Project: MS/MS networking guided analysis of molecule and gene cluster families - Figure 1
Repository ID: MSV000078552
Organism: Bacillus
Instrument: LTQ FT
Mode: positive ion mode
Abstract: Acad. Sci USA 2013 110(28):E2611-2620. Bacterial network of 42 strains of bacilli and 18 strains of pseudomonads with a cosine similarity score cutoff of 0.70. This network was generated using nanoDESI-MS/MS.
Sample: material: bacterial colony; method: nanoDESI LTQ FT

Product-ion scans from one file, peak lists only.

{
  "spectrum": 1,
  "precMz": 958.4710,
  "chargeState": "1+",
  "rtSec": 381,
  "mz": [942.4642, 941.5134, 940.4122, 928.4203, 915.5175, 914.5477, 913.5585, 896.6013, 831.5204, 830.4460, 812.4071, 785.6053, 784.4774, 684.4854],
  "intensity": [29, 100, 77, 14, 37, 94, 56, 14, 29, 63, 37, 14, 29, 14]
}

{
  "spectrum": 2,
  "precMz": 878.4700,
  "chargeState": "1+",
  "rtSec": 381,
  "mz": [861.4935, 860.5533, 859.8080, 842.4921, 833.5808, 732.5098, 610.3453, 609.3276, 604.3762, 594.3823, 592.3275, 481.2910, 464.3052, 412.3779],
  "intensity": [39, 35, 7, 7, 7, 6, 7, 100, 14, 7, 13, 14, 10, 8]
}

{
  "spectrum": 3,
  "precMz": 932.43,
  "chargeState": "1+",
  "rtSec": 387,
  "mz": [914.4973, 913.4883, 912.5038, 900.5088, 887.5114, 886.4967, 885.4364, 868.4979, 803.4689, 802.4921, 785.3950, 784.4695, 756.4968, 656.4755],
  "intensity": [33, 100, 55, 15, 22, 76, 47, 17, 16, 50, 13, 33, 23, 12]
}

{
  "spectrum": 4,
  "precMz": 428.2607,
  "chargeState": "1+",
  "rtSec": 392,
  "mz": [412.3770, 411.3366, 409.1978, 394.3390, 368.3563, 330.2569, 329.1950, 312.2480, 311.2752, 295.2255, 294.2809, 265.1738],
  "intensity": [12, 49, 5, 10, 5, 12, 67, 20, 100, 7, 17, 8]
}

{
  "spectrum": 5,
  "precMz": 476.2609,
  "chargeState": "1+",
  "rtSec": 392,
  "mz": [459.3603, 458.2179, 457.1889, 442.2821, 416.3043, 412.3356, 329.3005, 311.2650, 294.2339, 239.0827, 192.9641],
  "intensity": [36, 9, 6, 10, 5, 14, 24, 100, 18, 5, 8]
}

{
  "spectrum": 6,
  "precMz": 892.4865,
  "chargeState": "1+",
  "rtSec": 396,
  "mz": [877.4998, 876.5107, 875.4797, 857.5050, 848.2870, 619.4197, 611.3616, 610.3932, 609.3854, 592.6097, 482.2631, 481.1548, 465.2802, 464.2916],
  "intensity": [18, 71, 56, 13, 11, 16, 23, 100, 73, 9, 13, 11, 9, 14]
}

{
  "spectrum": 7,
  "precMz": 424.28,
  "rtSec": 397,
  "mz": [407.1678, 406.1334, 405.1722, 380.2062, 379.1808, 378.2052, 377.2391, 363.1819, 325.1601, 266.1970, 249.1398, 236.9929, 156.9902, 156.1701],
  "intensity": [63, 82, 100, 23, 26, 18, 21, 16, 17, 19, 23, 39, 16, 15]
}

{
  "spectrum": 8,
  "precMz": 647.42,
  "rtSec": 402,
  "mz": [630.1896, 629.2618, 628.2409, 601.1210, 600.1934, 529.6858, 528.3958, 527.2620, 500.9663, 500.1230, 499.1496, 486.2398, 459.0343, 399.9861],
  "intensity": [55, 100, 80, 34, 24, 32, 25, 31, 38, 36, 30, 25, 41, 39]
}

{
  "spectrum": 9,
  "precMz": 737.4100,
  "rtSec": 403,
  "mz": [727.8452, 720.2626, 719.1632, 718.2422, 705.6405, 693.3716, 692.3922, 691.3129, 673.9954, 666.1855, 621.3372, 608.3776, 592.5646, 590.5979],
  "intensity": [23, 71, 100, 97, 24, 28, 63, 23, 20, 19, 31, 33, 19, 20]
}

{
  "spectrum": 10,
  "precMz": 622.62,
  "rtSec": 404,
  "mz": [606.2819, 605.1138, 604.1580, 603.2692, 591.2020, 578.2260, 577.2387, 561.2797, 538.1748, 524.3970, 522.0918, 493.2486, 459.3503, 299.0575],
  "intensity": [23, 65, 100, 82, 22, 16, 34, 16, 19, 19, 18, 21, 16, 19]
}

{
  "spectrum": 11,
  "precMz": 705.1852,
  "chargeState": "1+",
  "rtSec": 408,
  "mz": [688.4519, 687.3943, 686.1006, 660.2323, 659.0457, 629.2642, 611.4941, 588.4778, 543.3715, 516.4212, 502.9936, 497.0482, 444.3246, 362.1262],
  "intensity": [53, 93, 75, 50, 40, 44, 40, 40, 69, 81, 70, 44, 100, 52]
}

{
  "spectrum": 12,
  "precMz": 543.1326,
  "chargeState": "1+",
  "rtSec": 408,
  "mz": [526.1210, 525.2021, 524.1205, 507.2674, 499.2061, 498.3590, 496.0359, 471.3799, 457.9074, 454.4941, 425.2204, 406.0375, 381.2118, 380.2571],
  "intensity": [17, 67, 100, 9, 13, 13, 10, 10, 10, 11, 9, 44, 21, 10]
}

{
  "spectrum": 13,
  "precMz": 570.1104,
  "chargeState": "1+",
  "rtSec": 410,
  "mz": [553.2186, 552.0955, 551.0637, 526.1862, 525.1871, 510.1748, 509.1545, 469.0767, 443.2062, 441.1510, 407.2724, 384.0656, 368.1391, 367.0504],
  "intensity": [32, 40, 49, 13, 14, 9, 33, 24, 7, 14, 11, 10, 22, 100]
}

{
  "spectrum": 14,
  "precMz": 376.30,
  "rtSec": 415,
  "mz": [360.1543, 359.1362, 358.1835, 357.1698, 345.3932, 332.1974, 331.1051, 316.1819, 292.0194, 288.9709, 285.2410, 260.2142, 249.2199, 244.0210],
  "intensity": [15, 31, 93, 100, 15, 34, 28, 20, 18, 17, 16, 19, 20, 42]
}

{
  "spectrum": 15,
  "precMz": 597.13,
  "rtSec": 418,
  "mz": [581.1983, 580.2028, 579.2213, 578.2822, 568.3375, 566.3326, 554.1646, 553.2227, 552.1420, 498.2225, 495.5806, 435.1379, 391.2726, 388.0143],
  "intensity": [14, 82, 90, 100, 24, 16, 25, 42, 46, 22, 18, 24, 16, 18]
}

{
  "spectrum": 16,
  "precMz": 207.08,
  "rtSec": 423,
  "mz": [190.1061, 189.0618, 188.1321, 170.1958, 135.1069, 122.9559],
  "intensity": [24, 40, 19, 6, 12, 100]
}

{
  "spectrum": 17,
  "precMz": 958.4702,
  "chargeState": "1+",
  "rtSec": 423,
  "mz": [943.4983, 942.5007, 941.5385, 940.5487, 928.5178, 916.4924, 915.5540, 914.5492, 913.4740, 832.5085, 831.5150, 830.4895, 812.5095, 784.4916],
  "intensity": [37, 51, 100, 61, 16, 36, 42, 81, 50, 23, 18, 59, 36, 26]
}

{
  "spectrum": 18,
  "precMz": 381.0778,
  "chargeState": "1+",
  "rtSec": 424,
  "mz": [364.1033, 363.2184, 362.1849, 350.2972, 337.3182, 336.0790, 320.3721, 300.3298, 290.0511, 265.1546, 257.0947, 251.2252, 233.1433, 156.0866],
  "intensity": [17, 54, 100, 7, 11, 23, 10, 13, 7, 11, 8, 12, 11, 7]
}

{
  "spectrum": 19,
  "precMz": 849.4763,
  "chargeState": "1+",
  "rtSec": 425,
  "mz": [832.4877, 831.5022, 830.5786, 813.6013, 805.4508, 804.4845, 632.5320, 552.3021, 535.2881, 495.3127, 424.3007, 407.3449, 406.3682, 355.3145],
  "intensity": [42, 58, 17, 15, 7, 16, 20, 100, 10, 6, 22, 15, 8, 14]
}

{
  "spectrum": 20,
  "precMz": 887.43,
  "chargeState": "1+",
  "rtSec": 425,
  "mz": [870.4640, 869.4741, 868.5143, 867.5321, 857.5121, 851.5394, 843.4613, 842.4773, 841.4722, 825.5753, 816.5005, 798.4852, 770.5334, 758.4235],
  "intensity": [21, 100, 52, 40, 15, 13, 63, 21, 26, 22, 54, 13, 12, 13]
}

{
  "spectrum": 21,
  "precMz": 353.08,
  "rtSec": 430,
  "mz": [343.4047, 336.2298, 335.1732, 334.1660, 316.1608, 308.1107, 307.1636, 306.1138, 292.0887, 262.0302, 237.1344, 223.0675, 192.1868, 156.1477],
  "intensity": [21, 29, 39, 100, 26, 26, 10, 14, 19, 13, 14, 10, 10, 9]
}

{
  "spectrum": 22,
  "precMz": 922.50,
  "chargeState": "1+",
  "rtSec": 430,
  "mz": [905.5007, 904.5356, 903.5536, 902.5088, 876.5083, 792.5172, 646.4444, 624.3759, 623.3613, 609.3618, 552.3572, 481.3167, 464.2938, 412.2822],
  "intensity": [18, 100, 64, 35, 20, 12, 14, 25, 66, 47, 17, 24, 15, 13]
}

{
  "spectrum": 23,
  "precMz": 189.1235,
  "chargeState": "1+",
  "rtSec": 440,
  "mz": [172.1883, 171.0839, 154.1047, 130.1219, 129.1546, 100.1342],
  "intensity": [100, 43, 22, 9, 88, 6]
}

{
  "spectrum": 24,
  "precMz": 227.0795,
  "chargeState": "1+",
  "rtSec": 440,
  "mz": [210.1515, 209.1085, 208.2189, 182.1800],
  "intensity": [17, 100, 25, 13]
}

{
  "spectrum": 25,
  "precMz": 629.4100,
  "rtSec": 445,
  "mz": [613.3356, 612.1631, 611.2048, 610.1838, 598.4141, 586.7166, 585.5259, 584.4235, 570.1233, 569.1475, 566.0813, 509.0998, 501.4345, 467.2398],
  "intensity": [16, 100, 85, 90, 24, 16, 38, 53, 21, 28, 19, 18, 17, 33]
}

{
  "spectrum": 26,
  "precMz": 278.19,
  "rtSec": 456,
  "mz": [268.3158, 261.1431, 260.2137, 259.1150, 249.1533, 241.2027, 235.2153, 234.1080, 233.2442, 232.1995, 218.2658, 217.1426, 208.9323, 193.1095],
  "intensity": [20, 10, 100, 51, 8, 7, 9, 7, 10, 18, 8, 11, 9, 5]
}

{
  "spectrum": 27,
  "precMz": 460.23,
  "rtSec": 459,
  "mz": [451.0283, 450.1833, 443.2421, 442.2374, 441.1552, 436.9791, 426.2672, 399.2420, 329.2751, 313.3538, 312.2820, 311.2723, 295.2478, 294.2836],
  "intensity": [4, 12, 29, 14, 6, 16, 7, 14, 22, 4, 35, 100, 6, 17]
}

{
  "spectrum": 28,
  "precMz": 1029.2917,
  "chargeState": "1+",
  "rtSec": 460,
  "mz": [1011.3986, 1010.4242, 1009.5709, 1007.4310, 970.2795, 969.2706, 909.3009, 868.3550, 867.2754, 849.3121, 824.5695, 705.3541, 687.0756, 543.3241],
  "intensity": [24, 14, 5, 4, 33, 100, 4, 10, 60, 19, 4, 24, 9, 5]
}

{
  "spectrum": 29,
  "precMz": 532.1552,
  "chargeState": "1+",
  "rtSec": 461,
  "mz": [515.3143, 514.2577, 513.1703, 488.4380, 487.3305, 431.1593, 403.2680, 402.1971, 385.2005, 384.0408, 381.2189, 343.0329, 329.2046, 249.0646],
  "intensity": [12, 68, 38, 6, 9, 7, 27, 6, 13, 24, 12, 7, 100, 7]
}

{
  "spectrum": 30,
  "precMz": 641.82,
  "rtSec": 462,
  "mz": [625.0457, 624.1926, 623.2081, 622.5146, 598.5677, 596.1948, 595.0182, 557.9095, 557.2701, 556.5320, 526.4807, 495.3599, 454.3288, 453.3281],
  "intensity": [21, 55, 100, 39, 13, 25, 18, 15, 16, 13, 21, 13, 17, 13]
}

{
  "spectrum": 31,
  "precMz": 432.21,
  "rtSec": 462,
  "mz": [415.2601, 414.2315, 413.2656, 398.2289, 386.1071, 385.1226, 363.0187, 347.1532, 314.3185, 312.2477, 311.2843, 261.2855, 246.0263, 243.1604],
  "intensity": [100, 53, 41, 11, 14, 17, 10, 10, 8, 9, 50, 8, 13, 17]
}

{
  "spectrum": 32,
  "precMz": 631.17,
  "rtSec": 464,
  "mz": [614.2831, 613.3013, 612.3173, 611.6908, 588.2137, 587.1689, 586.1226, 557.3650, 550.3424, 515.2594, 499.2935, 485.1093, 483.2780, 468.3930],
  "intensity": [51, 68, 100, 28, 27, 24, 29, 15, 15, 17, 13, 16, 16, 19]
}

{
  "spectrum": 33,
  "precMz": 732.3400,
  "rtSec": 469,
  "mz": [715.2854, 714.2590, 713.1670, 696.2578, 689.3346, 688.1650, 685.0566, 671.4956, 670.7074, 614.1701, 586.2682, 585.2170, 569.0408, 367.1429],
  "intensity": [45, 100, 86, 17, 30, 28, 21, 31, 21, 21, 18, 25, 25, 50]
}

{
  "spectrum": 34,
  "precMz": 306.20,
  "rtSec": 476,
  "mz": [300.0628, 296.8535, 291.0367, 289.0818, 288.0980, 287.1129, 285.0777, 188.1887, 118.0933],
  "intensity": [9, 4, 12, 5, 11, 7, 4, 100, 60]
}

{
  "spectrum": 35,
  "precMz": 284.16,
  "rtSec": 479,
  "mz": [274.3408, 268.2089, 267.0864, 266.1256, 265.1208, 240.0738, 239.1572, 238.0687, 237.1190, 225.1795, 223.1223, 212.2370, 170.1100, 166.2057],
  "intensity": [14, 24, 44, 78, 100, 15, 29, 18, 24, 26, 13, 34, 13, 17]
}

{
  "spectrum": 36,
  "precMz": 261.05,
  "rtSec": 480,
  "mz": [244.2326, 243.1369, 242.1633, 217.1420, 215.1747, 214.2429, 201.1671, 199.2408, 193.1980, 172.2204, 148.1094, 147.1872],
  "intensity": [100, 42, 27, 6, 5, 5, 7, 4, 5, 34, 4, 5]
}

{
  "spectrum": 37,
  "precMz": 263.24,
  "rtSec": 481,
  "mz": [247.2718, 246.2120, 245.1240, 244.1654, 235.1745, 226.2198, 220.1572, 219.1627, 218.1365, 217.1176, 203.0419, 174.0076, 173.1419, 147.1929],
  "intensity": [19, 21, 100, 63, 8, 16, 10, 34, 14, 39, 7, 8, 10, 14]
}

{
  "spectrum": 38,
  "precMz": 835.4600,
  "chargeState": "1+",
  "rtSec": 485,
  "mz": [819.4548, 818.4413, 817.4362, 800.5219, 790.4042, 618.3210, 553.3554, 552.2756, 539.4327, 538.4368, 424.2811, 407.2119, 393.2943, 355.3722],
  "intensity": [16, 84, 86, 18, 17, 18, 29, 100, 16, 44, 30, 14, 15, 15]
}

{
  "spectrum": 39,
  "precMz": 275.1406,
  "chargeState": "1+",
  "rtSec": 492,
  "mz": [259.2804, 258.1011, 257.1751, 256.2729, 229.0705, 228.1825, 215.1960, 207.0510, 191.0503, 171.0142, 158.1792, 157.1415, 156.1599, 118.1011],
  "intensity": [26, 26, 31, 40, 13, 13, 36, 24, 34, 14, 100, 88, 81, 31]
}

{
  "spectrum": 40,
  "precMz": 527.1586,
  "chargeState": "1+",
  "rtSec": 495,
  "mz": [510.1983, 509.2075, 508.1172, 480.9845, 479.9889, 468.3654, 467.2689, 437.2231, 409.1491, 407.2116, 366.2352, 365.1511, 348.1482, 347.1670],
  "intensity": [34, 90, 30, 11, 11, 11, 62, 7, 10, 11, 16, 100, 11, 94]
}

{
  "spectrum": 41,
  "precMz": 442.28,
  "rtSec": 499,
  "mz": [425.2926, 424.1550, 423.1663, 408.3143, 397.2792, 382.2586, 329.2471, 312.2503, 311.2696, 295.2119, 294.1835],
  "intensity": [58, 11, 13, 10, 6, 7, 80, 11, 100, 7, 17]
}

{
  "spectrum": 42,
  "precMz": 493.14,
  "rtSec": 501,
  "mz": [476.2799, 475.2655, 474.2370, 448.1789, 447.2118, 435.2950, 421.1898, 403.1773, 385.1549, 364.2361, 346.1011, 332.1898, 329.1905, 311.1990],
  "intensity": [15, 100, 27, 13, 17, 7, 11, 44, 16, 19, 31, 7, 9, 21]
}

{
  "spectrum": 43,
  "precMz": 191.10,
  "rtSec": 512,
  "mz": [174.1249, 173.1119, 172.1401, 155.0891, 131.1116, 130.0473, 129.0599, 122.9856, 112.0585],
  "intensity": [13, 100, 13, 17, 11, 74, 25, 19, 28]
}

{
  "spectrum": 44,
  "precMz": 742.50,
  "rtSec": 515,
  "mz": [725.2694, 724.3502, 723.3610, 705.6459, 698.4296, 697.5964, 667.3856, 639.3741, 618.0289, 613.2853, 595.3799, 580.1851, 553.1409, 335.2424],
  "intensity": [27, 100, 66, 14, 14, 24, 14, 24, 16, 13, 18, 16, 15, 16]
}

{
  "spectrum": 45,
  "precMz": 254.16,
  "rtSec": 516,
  "mz": [237.1070, 236.1367, 220.1871, 212.1820, 209.1732, 196.2231, 195.1644, 194.1679],
  "intensity": [43, 7, 4, 5, 8, 7, 100, 75]
}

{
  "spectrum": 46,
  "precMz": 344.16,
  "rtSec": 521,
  "mz": [327.1426, 326.1866, 325.1322, 299.1130, 298.1911, 297.1393, 284.1884, 283.1913, 274.7854, 213.1204, 196.9433, 173.1371, 156.0962, 140.0442],
  "intensity": [27, 100, 70, 12, 14, 14, 31, 20, 11, 15, 29, 15, 16, 19]
}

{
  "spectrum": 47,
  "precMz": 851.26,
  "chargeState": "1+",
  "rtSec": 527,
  "mz": [834.3510, 833.4045, 832.4307, 831.5094, 792.4164, 791.3273, 690.2594, 689.2715, 671.2207, 553.3120, 552.3235, 527.2622, 509.2015, 347.2559],
  "intensity": [16, 40, 32, 20, 20, 75, 27, 100, 57, 20, 56, 63, 51, 14]
}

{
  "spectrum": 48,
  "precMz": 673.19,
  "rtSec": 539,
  "mz": [663.6481, 656.2676, 655.3134, 654.1866, 629.1925, 628.2655, 625.9517, 611.2150, 557.2123, 543.1255, 536.4872, 511.2758, 510.2070, 509.2215],
  "intensity": [22, 44, 88, 100, 25, 56, 24, 17, 24, 21, 22, 22, 54, 26]
}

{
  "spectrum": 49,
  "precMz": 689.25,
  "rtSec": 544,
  "mz": [672.2496, 671.3000, 670.2782, 630.3800, 629.3279, 569.3229, 528.2651, 527.2424, 510.1979, 509.1552, 467.2896, 365.1685, 347.1750, 346.0848],
  "intensity": [13, 30, 11, 12, 47, 8, 23, 100, 14, 77, 7, 29, 41, 8]
}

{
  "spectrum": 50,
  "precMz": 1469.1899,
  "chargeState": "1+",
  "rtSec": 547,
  "mz": [1453.6300, 1450.5989, 1449.3601, 1447.2992, 1446.2787, 1441.9705, 1407.5488, 1395.6926, 1382.8220, 1373.7462, 1315.8488, 1280.6940, 1221.2650, 1158.2228],
  "intensity": [44, 68, 90, 100, 55, 42, 39, 56, 45, 40, 42, 41, 58, 39]
}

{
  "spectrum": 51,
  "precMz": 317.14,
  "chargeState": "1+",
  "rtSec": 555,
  "mz": [300.2556, 299.2045, 298.3676, 274.1114, 272.2017, 249.0721, 215.2281, 161.0980, 145.1729, 144.1144],
  "intensity": [67, 98, 15, 100, 4, 9, 6, 9, 4, 34]
}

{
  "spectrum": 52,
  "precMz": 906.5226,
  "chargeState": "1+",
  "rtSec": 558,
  "mz": [890.5106, 889.4982, 888.5049, 871.4767, 870.5549, 632.3606, 610.3516, 609.3629, 592.3685, 481.3218, 464.3209, 463.3239, 412.3286, 335.2454],
  "intensity": [12, 40, 35, 7, 8, 13, 21, 100, 15, 16, 12, 6, 7, 6]
}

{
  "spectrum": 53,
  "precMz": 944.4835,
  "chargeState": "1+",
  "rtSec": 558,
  "mz": [928.4694, 927.6571, 926.7758, 901.6202, 900.7324, 899.6993, 883.6990, 882.7552, 817.6783, 816.6942, 799.7063, 798.7655, 770.6873, 670.7567],
  "intensity": [22, 83, 58, 25, 100, 72, 13, 15, 23, 52, 14, 24, 28, 14]
}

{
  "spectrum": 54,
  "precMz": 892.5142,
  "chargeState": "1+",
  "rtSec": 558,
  "mz": [876.6416, 875.5320, 874.5826, 857.4672, 856.3644, 847.4545, 746.4902, 618.3911, 610.4199, 609.2794, 592.3380, 481.3298, 464.2766, 463.2733],
  "intensity": [18, 47, 37, 10, 9, 9, 9, 14, 31, 100, 16, 19, 11, 10]
}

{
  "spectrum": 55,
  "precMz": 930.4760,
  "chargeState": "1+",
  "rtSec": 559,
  "mz": [913.4894, 912.4952, 911.5253, 910.6053, 886.5153, 885.5094, 884.5193, 883.6115, 802.4791, 801.6027, 800.5599, 784.4899, 782.5198, 754.5337],
  "intensity": [92, 97, 100, 57, 83, 85, 86, 39, 58, 27, 50, 33, 30, 26]
}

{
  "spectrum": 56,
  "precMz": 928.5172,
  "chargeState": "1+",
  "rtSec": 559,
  "mz": [912.5787, 911.5173, 910.4933, 885.5046, 884.4949, 883.5215, 866.5500, 801.5043, 800.4254, 782.4844, 754.4589, 738.5239, 654.4364, 626.4249],
  "intensity": [17, 100, 79, 15, 86, 66, 25, 13, 69, 44, 36, 14, 25, 18]
}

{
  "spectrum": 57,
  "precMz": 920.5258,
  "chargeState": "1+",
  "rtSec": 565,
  "mz": [904.6257, 903.5272, 902.5421, 901.3409, 876.5320, 875.5248, 792.5172, 646.4612, 624.3673, 623.3515, 609.3420, 552.3431, 481.2916, 464.2734],
  "intensity": [21, 83, 62, 17, 26, 27, 19, 22, 23, 100, 40, 22, 27, 22]
}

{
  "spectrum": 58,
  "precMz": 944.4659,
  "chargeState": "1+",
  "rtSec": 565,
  "mz": [929.4640, 928.4755, 927.4788, 926.5007, 902.5632, 901.5425, 900.5483, 899.5343, 882.5875, 817.5382, 816.5076, 799.5331, 798.4965, 770.5413],
  "intensity": [20, 48, 100, 56, 20, 50, 94, 49, 17, 28, 54, 18, 30, 27]
}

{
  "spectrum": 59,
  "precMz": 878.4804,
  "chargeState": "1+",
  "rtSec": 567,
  "mz": [862.5371, 861.4934, 860.5229, 842.5208, 833.4248, 732.4993, 610.3624, 609.3720, 604.2883, 594.3647, 592.2925, 481.3946, 464.3201, 412.2516],
  "intensity": [8, 48, 45, 10, 10, 8, 15, 100, 18, 8, 13, 16, 10, 8]
}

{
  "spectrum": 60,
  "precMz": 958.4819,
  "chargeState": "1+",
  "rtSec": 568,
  "mz": [942.4695, 941.5294, 940.7019, 939.9415, 928.4982, 915.6146, 914.5134, 913.4865, 896.4862, 831.4817, 830.5048, 813.4354, 812.4882, 784.4932],
  "intensity": [34, 80, 61, 20, 16, 32, 100, 58, 15, 26, 62, 17, 31, 28]
}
